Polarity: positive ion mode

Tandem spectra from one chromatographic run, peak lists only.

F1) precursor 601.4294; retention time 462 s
# short (up to 15%)
89.0615 177.1095 309.2723 311.2964 312.2980 434.3042 598.3946 598.9059 599.4201
# tall (over 50%)
601.4285

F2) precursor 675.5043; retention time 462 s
# short (up to 15%)
89.0585 205.0120 309.2827 311.2912 671.9401 672.4652 672.9229 673.4299 673.4701
# tall (over 50%)
675.5021

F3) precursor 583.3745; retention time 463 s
# short (up to 15%)
133.0818 309.2811 312.2977 502.3316 580.3705 580.8989 581.3134 581.3855
# medium (15 to 50%)
311.2935
# tall (over 50%)
583.3755

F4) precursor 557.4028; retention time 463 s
# short (up to 15%)
89.0604 133.0835 309.2784 312.2946 426.3249 554.3736 554.8717 555.4007
# medium (15 to 50%)
311.2935
# tall (over 50%)
557.4022

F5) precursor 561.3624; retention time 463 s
# short (up to 15%)
134.0873 276.1592 312.2936 558.3599 558.4072 559.2954 559.3757 559.8599
# medium (15 to 50%)
311.2897
# tall (over 50%)
561.3609

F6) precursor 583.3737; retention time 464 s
# short (up to 15%)
89.0585 249.0410 309.2673 310.2812 311.2932 312.3011 558.0092 572.3774 581.3665
# tall (over 50%)
583.3764

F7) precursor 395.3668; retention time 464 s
# short (up to 15%)
105.0666 131.0856 133.1010 135.1201 149.1319 171.1148 184.0730 215.1751 297.2587
# tall (over 50%)
395.3675

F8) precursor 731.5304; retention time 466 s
# short (up to 15%)
215.1250 309.2812 311.2947 727.4581 728.9495 729.4702 729.9547
# medium (15 to 50%)
727.9525 728.4496
# tall (over 50%)
731.5273

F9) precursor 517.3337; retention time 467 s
# short (up to 15%)
104.1092 248.0500 264.2806 309.2893 311.2886 327.2863 514.3339 515.3806 515.8224
# tall (over 50%)
517.3350

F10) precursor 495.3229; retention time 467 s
# short (up to 15%)
89.0603 127.0697 135.1182 311.2917 312.2975 453.3379 479.3614 492.3137 493.3533
# tall (over 50%)
495.3210

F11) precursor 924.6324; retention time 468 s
# short (up to 15%)
227.1994 311.2954 313.2979 920.5441 920.6685 921.6098 922.0070 923.0047 923.0825
# tall (over 50%)
924.6309

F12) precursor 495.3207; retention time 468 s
# short (up to 15%)
85.1027 249.0456 311.2919 434.8102 453.3321 454.3396 492.3131 493.2872 493.3523
# tall (over 50%)
495.3233

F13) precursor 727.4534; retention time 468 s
# short (up to 15%)
89.0607 283.2610 310.2809 435.2340 453.2488 724.4482 724.9657
# medium (15 to 50%)
311.2933 725.4836
# tall (over 50%)
727.4507

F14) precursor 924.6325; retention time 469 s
# short (up to 15%)
227.1994 311.2894 639.3624 921.5855 921.6628 922.0060 922.5620 923.0155 923.0819
# tall (over 50%)
924.6323

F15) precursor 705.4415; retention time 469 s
# short (up to 15%)
133.0851 215.1250 309.2760 701.9152 702.4422 702.9564 703.4741 703.5202
# medium (15 to 50%)
311.2951
# tall (over 50%)
705.4397

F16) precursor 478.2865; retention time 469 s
# short (up to 15%)
89.0596 178.1143 204.0773 299.2303 312.2955 475.5033
# medium (15 to 50%)
138.0307 293.0648 311.2963
# tall (over 50%)
478.2861

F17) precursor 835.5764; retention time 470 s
# short (up to 15%)
184.0727 311.2946 551.3035 831.5432 831.6254 832.0242 832.5381 832.6266 833.5548
# tall (over 50%)
835.5766

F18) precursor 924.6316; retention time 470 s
# short (up to 15%)
227.1995 309.2798 677.9741 920.5992 921.5550 921.6187 923.0151 923.0883
# medium (15 to 50%)
922.0098
# tall (over 50%)
924.6335

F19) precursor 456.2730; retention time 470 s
# short (up to 15%)
83.0849 95.0833 182.0594 202.9960 204.0650 205.0165 427.3575 453.3475
# tall (over 50%)
311.2928 456.2738

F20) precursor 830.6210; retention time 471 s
# short (up to 15%)
89.0601 133.0854 309.2774 813.5989 827.5262 827.6985
# medium (15 to 50%)
184.0727 312.2980
# tall (over 50%)
311.2934 830.6200

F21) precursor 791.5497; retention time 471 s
# short (up to 15%)
184.0707 312.2957 507.2686 787.5997 787.6670 788.6276 788.6802 789.5342 789.6250
# tall (over 50%)
791.5485

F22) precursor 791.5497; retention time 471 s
# short (up to 15%)
184.0725 311.2927 312.2977 507.2741 787.5906 788.6111 789.5268
# tall (over 50%)
791.5491

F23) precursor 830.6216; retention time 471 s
# short (up to 15%)
133.0855 812.4896 813.5974 827.0172 827.5388 827.7020
# medium (15 to 50%)
184.0732 312.2992 830.6199
# tall (over 50%)
311.2943

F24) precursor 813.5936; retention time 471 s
# short (up to 15%)
125.0003 185.0754 312.2990 813.5905
# medium (15 to 50%)
311.2935
# tall (over 50%)
184.0722

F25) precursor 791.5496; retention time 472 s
# short (up to 15%)
184.0721 311.2930 312.2963 507.2759 787.5960 788.6024 789.5353
# tall (over 50%)
791.5500

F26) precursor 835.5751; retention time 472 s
# short (up to 15%)
184.0720 227.1997 311.2955 312.2959 551.3091 831.6287 832.5490 833.0305 833.5595
# tall (over 50%)
835.5770

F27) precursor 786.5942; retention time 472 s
# short (up to 15%)
89.0587 133.0853 507.2804 769.5642
# medium (15 to 50%)
184.0725 312.2968 786.5933
# tall (over 50%)
311.2932

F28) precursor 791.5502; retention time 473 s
# short (up to 15%)
184.0720 311.2921 312.2949 507.2740 787.5961 789.5357
# tall (over 50%)
791.5505

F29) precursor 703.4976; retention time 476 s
# short (up to 15%)
419.2233
# tall (over 50%)
703.4976

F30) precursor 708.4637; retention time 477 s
# short (up to 15%)
133.0829 175.1334 309.2790 311.2895 705.9816 706.4442 706.4923
# medium (15 to 50%)
704.4963 705.5001
# tall (over 50%)
708.4632
